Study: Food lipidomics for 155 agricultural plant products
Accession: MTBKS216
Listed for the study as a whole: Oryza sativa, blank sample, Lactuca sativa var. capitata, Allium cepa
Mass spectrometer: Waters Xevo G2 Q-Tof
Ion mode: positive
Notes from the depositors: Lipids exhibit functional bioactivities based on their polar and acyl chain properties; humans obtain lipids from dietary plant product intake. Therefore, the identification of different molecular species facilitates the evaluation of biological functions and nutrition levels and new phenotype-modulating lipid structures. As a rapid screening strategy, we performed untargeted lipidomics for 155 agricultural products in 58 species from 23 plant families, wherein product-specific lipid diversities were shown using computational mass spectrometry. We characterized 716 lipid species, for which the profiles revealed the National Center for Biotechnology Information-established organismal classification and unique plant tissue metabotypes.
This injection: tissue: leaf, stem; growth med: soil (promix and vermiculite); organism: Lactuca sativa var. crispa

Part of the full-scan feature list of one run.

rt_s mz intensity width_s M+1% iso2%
712 710.463 3.1e2 3 - -
712 392.291 4.1e2 6 - -
712 279.158 2.9e2 3 - -
713 871.567 7.5e2 5 64 -
713 183.158 4.0e2 1 - -
713 279.097 3.3e2 3 - -
713 170.130 1.1e3 6 - -
713 171.154 3.0e2 2 - -
714 207.163 4.4e2 2 - -
714 111.093 4.8e2 4 - -
714 695.471 4.3e2 2 - -
714 171.149 3.2e2 2 - -
714 695.457 6.2e2 8 - -
715 714.496 8.2e2 1 - -
715 1297.217 3.1e2 3 - -
715 183.149 3.7e2 4 - -
715 716.513 3.5e2 2 - -
715 713.477 3.4e2 2 - -
715 128.105 3.0e2 3 - -
715 279.161 5.2e2 2 - -
715 171.138 3.7e2 2 - -
715 241.207 3.1e2 6 - -
716 714.511 7.9e2 3 - -
716 190.960 7.8e2 2 - -
716 118.087 2.9e2 2 - -
716 690.506 1.3e3 6 - -
716 575.504 4.7e2 3 - -
717 716.528 6.6e2 2 - -
717 129.107 4.0e2 3 - -
717 904.883 3.5e2 2 - -
717 697.477 5.1e2 5 - -
717 715.485 3.2e2 2 - -
717 688.486 3.9e2 2 - -
718 139.123 3.2e2 3 - -
718 719.467 5.4e2 2 - -
718 536.433 4.1e2 4 - -
718 338.342 3.2e2 3 - -
719 147.932 1.1e3 12 - -
719 190.956 4.6e2 2 - -
719 409.389 7.6e2 2 - -
719 719.459 3.6e2 4 - -
719 188.960 7.8e2 10 - -
720 716.523 4.0e2 2 - -
720 118.087 4.0e2 4 - -
720 338.337 3.1e2 3 - -
720 167.035 4.4e2 2 - -
720 782.579 3.6e2 2 - -
720 1298.212 2.8e2 2 - -
721 169.139 5.8e2 4 - -
721 871.569 5.5e2 4 - -
721 158.158 3.3e2 3 - -
721 948.888 3.0e2 2 - -
721 171.148 3.8e2 1 - -
721 690.519 8.0e2 2 - -
721 714.509 1.1e3 2 - -
721 129.102 5.4e2 6 - -
721 894.556 3.4e2 2 - -
721 628.560 3.2e2 4 - -
721 199.171 3.1e2 4 - -
721 872.622 2.9e2 2 - -
722 627.572 6.2e2 3 - -
722 188.961 7.6e2 7 - -
722 872.569 3.6e2 2 - -
722 410.392 3.2e2 3 - -
722 871.584 6.4e2 3 - -
722 207.165 4.1e2 4 - -
722 226.188 2.8e2 1 - -
722 575.506 3.9e2 4 - -
722 871.548 3.7e2 3 - -
723 170.132 9.5e2 7 - -
723 673.476 3.0e2 2 - -
723 948.919 5.8e2 3 - -
723 169.133 5.1e2 3 - -
723 719.444 3.2e2 4 - -
724 690.502 9.7e2 4 - -
724 114.091 3.0e2 4 - -
724 872.581 4.7e2 2 - -
724 536.432 3.5e2 3 - -
724 715.533 5.1e2 3 - -
724 719.478 3.4e2 1 - -
724 450.352 2.9e2 2 - -
725 893.549 5.2e2 2 - -
725 171.151 6.7e2 4 - -
725 1365.307 3.1e2 2 - -
725 714.510 9.4e2 3 - -
725 871.562 7.0e2 2 - -
725 691.511 6.1e2 3 - -
725 673.472 3.6e2 2 - -
726 715.499 7.2e2 2 - -
726 716.518 6.4e2 2 - -
726 139.122 3.5e2 2 - -
726 948.917 5.0e2 2 - -
726 169.135 5.7e2 6 - -
727 170.136 4.2e2 2 - -
727 713.491 3.1e2 3 - -
727 241.202 3.1e2 6 - -
727 114.094 2.8e2 2 - -
727 409.382 1.0e3 6 - -
727 149.019 5.2e2 3 - -
727 688.480 5.2e2 6 34 -
727 696.466 3.4e2 4 - -
728 712.489 7.6e2 3 - -
728 717.524 5.0e2 2 - -
728 1297.230 2.9e2 3 - -
728 536.445 3.1e2 5 - -
728 949.894 4.4e2 3 - -
728 872.603 3.8e2 3 - -
728 717.443 3.1e2 3 - -
728 756.556 2.9e2 3 32 -
728 153.137 2.8e2 2 - -
729 690.525 9.7e2 2 - -
729 949.937 6.3e2 2 - -
729 129.102 5.0e2 3 - -
729 691.510 4.2e2 3 - -
729 391.284 1.5e3 17 - -
729 871.604 4.6e2 2 - -
729 719.459 3.7e2 3 - -
729 188.960 7.2e2 3 - -
729 279.162 3.8e2 4 - -
729 128.111 3.5e2 4 - -
730 190.960 9.9e2 3 - -
730 690.510 9.9e2 1 - -
730 717.428 3.0e2 2 - -
730 716.501 3.3e2 2 - -
730 894.539 2.9e2 2 - -
730 871.560 7.5e2 2 - -
730 111.092 6.3e2 3 - -
730 948.919 4.7e2 2 - -
731 688.485 7.3e2 1 - -
731 118.088 4.8e2 2 - -
731 217.106 4.2e2 2 - -
731 1366.283 3.3e2 1 - -
731 575.506 3.0e2 2 - -
731 199.172 3.0e2 2 - -
731 714.504 1.2e3 4 - -
731 409.382 1.0e3 4 - -
731 948.909 5.8e2 5 - -
731 695.466 4.7e2 8 - -
732 719.463 3.2e2 2 - -
732 712.486 5.7e2 2 58 -
732 717.452 3.4e2 3 - -
732 714.514 1.3e3 1 - -
732 147.933 1.1e3 14 - -
732 125.106 3.3e2 1 - -
732 149.932 9.3e2 10 - -
732 190.959 6.8e2 3 - -
732 450.353 4.5e2 2 - -
733 1297.224 6.4e2 2 42 -
733 169.137 5.8e2 5 - -
733 695.444 3.5e2 2 - -
733 982.278 7.1e2 2 28 -
733 982.768 4.0e2 2 68 -
733 716.519 3.9e2 2 - -
733 139.127 3.4e2 1 - -
733 392.285 4.7e2 4 - -
733 167.035 4.7e2 2 - -
733 872.589 5.9e2 2 - -
734 170.130 1.1e3 12 - -
734 878.852 3.3e2 2 - -
734 981.769 8.9e2 6 - -
734 719.472 4.6e2 1 - -
734 948.926 3.5e2 3 - -
734 980.283 3.4e2 2 - -
734 171.151 2.9e2 4 - -
734 893.549 3.8e2 3 - -
734 536.428 2.9e2 1 - -
735 871.574 8.0e2 4 - -
735 409.386 1.0e3 8 - -
735 118.088 3.5e2 3 - -
735 710.470 3.4e2 2 - -
735 712.514 7.0e2 2 - -
735 673.476 2.8e2 4 - -
736 111.091 4.7e2 1 - -
736 688.494 4.2e2 5 - -
736 151.125 3.9e2 2 - -
736 410.374 2.9e2 2 - -
736 878.868 6.0e2 3 - -
736 719.453 3.8e2 2 - -
736 712.492 6.8e2 5 45 -
736 981.275 6.7e2 7 - -
736 695.469 6.4e2 4 48 -
736 715.511 6.2e2 5 - -
736 279.160 4.9e2 4 - -
736 129.106 3.9e2 3 - -
736 710.495 3.0e2 2 - -
736 841.857 3.0e2 2 - -
736 690.506 1.2e3 7 - -
736 149.024 8.4e2 5 - -
736 392.287 5.3e2 3 - -
736 629.591 4.1e2 2 - -
737 948.907 4.8e2 2 - -
737 190.960 1.1e3 2 - -
737 691.517 4.9e2 6 - -
737 719.441 3.1e2 4 - -
737 981.779 5.5e2 8 - -
737 697.480 3.3e2 5 - -
737 715.500 3.1e2 4 - -
737 155.121 6.4e2 1 - -
737 982.243 5.3e2 2 - -
737 893.518 3.9e2 3 - -
737 410.388 2.9e2 4 - -
738 719.462 5.8e2 2 28 -
738 575.517 3.7e2 2 - -
738 139.125 3.5e2 1 - -
738 536.439 7.5e2 1 - -
738 149.932 8.1e2 2 - -
739 190.957 6.1e2 2 - -
739 716.533 5.3e2 4 - -
739 129.103 4.4e2 5 - -
739 130.053 3.8e2 2 - -
739 982.761 4.6e2 2 - -
739 695.456 6.7e2 8 - -
739 629.579 2.9e2 4 - -
739 170.128 8.1e2 4 - -
739 982.284 7.0e2 1 - -
739 190.964 5.4e2 2 - -
739 981.277 4.1e2 4 - -
739 171.142 3.6e2 3 - -
739 111.096 3.0e2 4 - -
740 190.953 4.0e2 2 - -
740 241.203 2.8e2 3 - -
740 139.124 3.1e2 2 - -
740 167.036 4.7e2 5 - -
740 980.769 6.3e2 3 - -
740 717.437 3.7e2 2 - -
740 983.279 3.3e2 2 - -
740 710.481 2.8e2 3 - -
741 1367.308 5.5e2 1 - -
741 188.961 8.8e2 5 - -
741 715.515 3.4e2 2 - -
741 871.567 7.3e2 3 72 -
741 716.520 4.8e2 6 - -
741 719.467 4.2e2 1 - -
741 183.151 2.9e2 5 - -
742 391.289 1.3e3 3 - -
742 128.109 4.8e2 2 - -
742 167.030 4.4e2 1 - -
742 125.108 4.1e2 5 - -
742 671.448 3.7e2 2 - -
742 981.760 2.9e2 2 - -
742 279.159 3.8e2 3 - -
742 712.493 9.9e2 2 37 -
742 697.482 4.4e2 2 - -
742 982.274 4.5e2 3 - -
743 893.543 2.9e2 3 - -
743 871.576 6.9e2 4 - -
743 715.497 4.2e2 2 - -
743 129.105 3.3e2 4 - -
743 149.933 1.0e3 8 - -
743 536.437 3.6e2 3 - -
744 691.514 4.8e2 3 49 -
744 167.032 3.1e2 4 - -
744 151.127 3.0e2 5 - -
744 409.375 6.9e2 2 - -
744 871.595 5.8e2 2 - -
744 114.090 3.5e2 2 - -
744 688.477 3.3e2 2 - -
744 873.590 3.9e2 2 - -
744 207.164 3.8e2 2 - -
744 714.518 7.4e2 4 - -
744 629.581 3.0e2 2 - -
745 690.501 1.1e3 4 - -
745 149.026 7.9e2 20 - -
745 128.106 3.4e2 2 - -
745 696.457 2.9e2 2 - -
746 719.440 3.9e2 2 - -
746 190.961 8.3e2 9 - -
746 691.500 5.5e2 5 - -
746 688.495 4.0e2 2 - -
746 691.524 3.6e2 3 - -
746 241.204 3.7e2 4 - -
746 169.140 3.7e2 4 - -
746 391.284 1.5e3 5 - -
746 980.268 4.2e2 1 - -
746 183.146 3.0e2 1 - -
747 575.503 3.8e2 2 - -
747 169.133 7.0e2 2 - -
747 695.481 3.3e2 3 - -
747 125.110 3.9e2 5 - -
747 139.126 3.1e2 2 - -
747 170.133 1.1e3 8 - -
747 171.148 6.8e2 2 - -
747 673.477 4.7e2 3 - -
747 392.288 3.0e2 6 - -
748 129.107 5.1e2 1 - -
748 575.494 3.5e2 6 - -
748 714.505 1.1e3 8 - -
748 690.490 1.1e3 4 33 -
748 716.514 5.2e2 2 - -
748 169.138 4.3e2 1 - -
748 139.129 3.7e2 4 - -
749 188.959 7.9e2 4 - -
749 871.587 4.9e2 3 - -
749 697.473 4.1e2 3 - -
749 715.509 6.1e2 2 - -
749 673.489 3.4e2 2 - -
749 710.444 2.9e2 2 - -
749 147.935 9.8e2 13 - -
749 719.467 4.9e2 2 - -
749 716.525 3.6e2 3 - -
749 170.128 8.1e2 2 - -
749 695.466 5.6e2 1 - -
749 167.038 3.6e2 4 - -
750 712.490 6.5e2 2 - -
750 871.564 8.1e2 8 - -
750 717.441 3.4e2 3 - -
750 695.455 5.7e2 2 - -
750 409.386 3.1e2 3 - -
751 450.357 3.1e2 1 - -
751 691.515 3.9e2 3 - -
751 169.137 8.9e2 1 - -
752 688.478 3.8e2 4 - -
752 114.097 4.3e2 2 - -
752 199.175 3.0e2 1 - -
752 391.286 1.5e3 10 - -
752 241.708 3.0e2 2 - -
752 167.034 3.0e2 2 - -
753 716.540 5.2e2 2 - -
753 241.208 2.9e2 2 - -
753 690.514 1.2e3 1 - -
754 688.489 5.7e2 4 - -
754 715.503 5.6e2 2 - -
754 207.160 4.0e2 2 - -
754 575.483 4.2e2 2 - -
755 712.493 7.4e2 2 - -
755 241.204 4.1e2 1 - -
755 170.131 1.4e3 15 - -
755 713.484 5.7e2 2 - -
755 139.124 4.2e2 4 - -
756 188.962 9.7e2 7 - -
756 149.934 8.2e2 12 - -
756 183.153 4.1e2 11 - -
756 129.067 3.0e2 1 - -
756 696.471 7.3e2 1 - -
757 155.120 5.3e2 1 - -
757 714.502 1.2e3 6 - -
757 188.956 7.0e2 3 - -
757 695.451 4.9e2 2 - -
757 118.087 3.6e2 3 - -
758 695.461 6.3e2 5 - -
758 149.029 5.7e2 1 - -
758 234.058 3.1e2 2 - -
758 391.286 8.7e2 8 - -
758 147.937 8.7e2 4 - -
758 169.136 7.0e2 4 - -
758 691.511 5.9e2 3 - -
758 710.484 3.0e2 3 - -
759 125.107 5.1e2 2 - -
759 713.491 7.4e2 3 - -
759 715.512 5.7e2 3 - -
759 536.435 4.8e2 2 - -
760 128.109 2.9e2 2 - -
760 129.106 4.0e2 7 - -
761 714.510 1.5e3 2 37 -
761 147.935 8.6e2 2 - -
761 688.488 7.2e2 5 - -
761 717.441 6.2e2 2 - -
761 149.026 5.6e2 3 - -
761 128.118 3.5e2 2 - -
761 575.506 2.9e2 3 - -
762 695.465 7.0e2 4 37 30
762 712.488 1.4e3 12 33 -
762 715.492 6.1e2 2 - -
762 118.091 4.8e2 6 - -
762 151.123 2.9e2 2 - -
763 711.465 4.6e2 2 - -
763 149.936 9.8e2 6 - -
763 688.482 9.2e2 2 - -
763 149.028 5.9e2 2 - -
763 673.490 3.0e2 1 - -
764 719.458 4.0e2 4 - -
764 717.515 3.4e2 3 - -
764 111.098 3.1e2 2 - -
764 125.110 2.9e2 2 - -
764 673.473 3.6e2 2 - -
765 691.510 1.0e3 3 - -
765 693.453 2.8e2 5 - -
765 717.448 6.6e2 3 40 -
765 715.507 1.1e3 3 - -
765 149.025 4.1e2 2 - -
765 125.115 3.0e2 2 - -
766 170.133 7.8e2 4 - -
766 695.455 6.7e2 2 - -
766 713.483 3.7e2 1 - -
766 147.934 1.0e3 9 - -
766 149.934 1.0e3 6 - -
766 710.478 4.3e2 5 - -
766 207.161 3.7e2 3 - -
767 688.472 5.3e2 2 63 -
767 872.576 1.1e3 2 - -
767 111.095 4.0e2 2 - -
767 183.152 3.1e2 2 - -
768 190.962 1.1e3 4 - -
768 718.540 2.9e2 2 - -
768 715.515 8.9e2 2 - -
768 575.486 2.9e2 2 - -
768 765.485 5.0e2 2 - -
768 118.086 3.6e2 5 - -
768 155.117 3.1e2 2 - -
768 149.930 1.5e3 2 - -
